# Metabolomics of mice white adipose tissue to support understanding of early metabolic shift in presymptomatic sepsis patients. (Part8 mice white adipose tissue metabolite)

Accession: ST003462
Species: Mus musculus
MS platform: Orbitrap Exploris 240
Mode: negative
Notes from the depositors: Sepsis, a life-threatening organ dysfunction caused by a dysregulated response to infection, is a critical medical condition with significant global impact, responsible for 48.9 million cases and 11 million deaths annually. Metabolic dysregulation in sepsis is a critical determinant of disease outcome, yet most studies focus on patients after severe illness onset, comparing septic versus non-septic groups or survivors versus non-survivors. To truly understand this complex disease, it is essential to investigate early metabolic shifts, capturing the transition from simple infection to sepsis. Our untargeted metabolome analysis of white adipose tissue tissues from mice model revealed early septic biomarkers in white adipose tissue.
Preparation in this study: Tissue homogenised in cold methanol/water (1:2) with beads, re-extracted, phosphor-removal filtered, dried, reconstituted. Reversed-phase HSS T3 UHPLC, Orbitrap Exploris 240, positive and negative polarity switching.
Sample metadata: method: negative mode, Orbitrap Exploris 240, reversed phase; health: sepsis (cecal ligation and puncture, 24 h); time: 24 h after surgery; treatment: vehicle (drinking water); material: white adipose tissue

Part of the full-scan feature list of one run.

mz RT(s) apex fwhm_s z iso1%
553.876 740 3.6e4 6 - -
451.808 740 3.5e4 20 - -
550.800 740 3.4e4 16 - -
131.944 740 3.1e4 8 - -
283.856 741 6.8e4 70 - -
212.921 741 5.2e4 7 - -
342.854 741 4.0e4 17 - -
114.949 741 3.8e4 12 - -
201.866 741 3.3e4 6 - -
155.897 741 5.0e4 96 - -
748.724 741 4.5e4 21 - -
214.880 741 4.0e4 19 - -
100.953 741 3.1e4 15 - -
598.854 742 4.2e4 63 - -
297.925 742 4.1e4 44 - -
679.705 742 3.2e4 11 - -
250.884 743 4.1e4 37 - -
414.851 743 3.9e4 25 - -
466.160 743 3.6e4 6 - -
333.864 743 3.3e4 15 - -
518.831 744 4.4e4 43 - -
669.749 744 3.8e4 16 - -
340.203 744 3.5e4 17 - -
778.710 744 3.5e4 7 - -
130.984 744 3.3e4 24 - -
474.193 744 1.0e5 7 - -
238.858 744 4.3e4 59 - -
118.993 744 3.7e4 15 - -
464.164 745 1.1e5 7 - -
346.864 745 4.9e4 13 - -
519.778 745 4.7e4 49 - -
302.874 745 3.4e4 19 - -
766.695 745 3.4e4 16 - -
582.881 745 3.2e4 5 - -
454.135 746 6.3e4 7 - -
100.905 746 3.5e4 4 - -
487.170 746 3.4e4 5 - -
690.750 746 3.4e4 25 - -
488.779 746 3.1e4 7 - -
102.933 746 1.0e5 3 - -
616.769 746 4.2e4 11 - -
456.132 746 3.7e4 5 - -
223.901 747 1.3e5 13 - -
617.767 747 4.6e4 16 - -
314.848 747 3.5e4 13 - -
556.720 748 4.2e4 24 - -
290.890 748 3.4e4 10 - -
276.896 748 3.8e4 7 - -
189.889 748 3.1e4 9 - -
199.894 749 3.5e4 4 - -
324.908 749 3.4e4 7 - -
219.951 750 1.2e5 10 - -
102.933 750 6.5e4 3 - -
146.884 750 3.2e4 8 - -
149.004 750 4.6e4 156 - -
209.919 750 4.3e4 10 - -
463.890 750 4.0e4 22 - -
464.803 751 4.1e4 15 - -
328.890 751 3.3e4 18 - -
132.923 751 3.3e4 12 - -
308.864 752 4.6e4 14 - -
127.942 752 4.6e4 29 - -
538.826 752 3.6e4 9 - -
517.779 752 3.5e4 18 - -
204.974 752 3.4e4 14 - -
657.749 752 5.8e4 25 - -
319.890 752 4.1e4 11 - -
860.678 752 3.6e4 11 - -
496.790 753 4.5e4 60 - -
228.897 754 3.9e4 13 - -
294.880 754 4.5e4 52 - -
264.889 754 4.1e4 16 - -
102.933 755 7.1e4 7 - -
357.922 755 4.1e4 30 - -
617.768 755 3.7e4 22 - -
186.888 755 3.5e4 13 - -
101.981 756 3.8e4 24 - -
154.974 756 3.3e4 9 - -
344.864 756 3.3e4 9 - -
292.883 756 3.1e4 4 - -
200.859 756 1.0e5 3 - -
241.914 756 6.4e4 18 - -
147.947 756 5.6e4 5 - -
266.896 756 4.3e4 16 - -
83.931 756 4.1e4 14 - -
89.941 756 3.6e4 7 - -
284.878 756 3.2e4 7 - -
417.848 757 4.4e4 9 - -
297.925 757 4.0e4 21 - -
223.951 758 4.4e4 27 - -
191.946 758 3.3e4 12 - -
158.893 758 3.2e4 14 - -
102.934 758 8.1e4 5 - -
295.882 758 4.7e4 51 - -
164.895 758 4.5e4 6 - -
176.949 758 4.2e4 49 - -
527.808 758 3.2e4 7 - -
464.803 759 4.4e4 18 - -
276.896 759 3.8e4 28 - -
611.717 759 3.3e4 21 - -
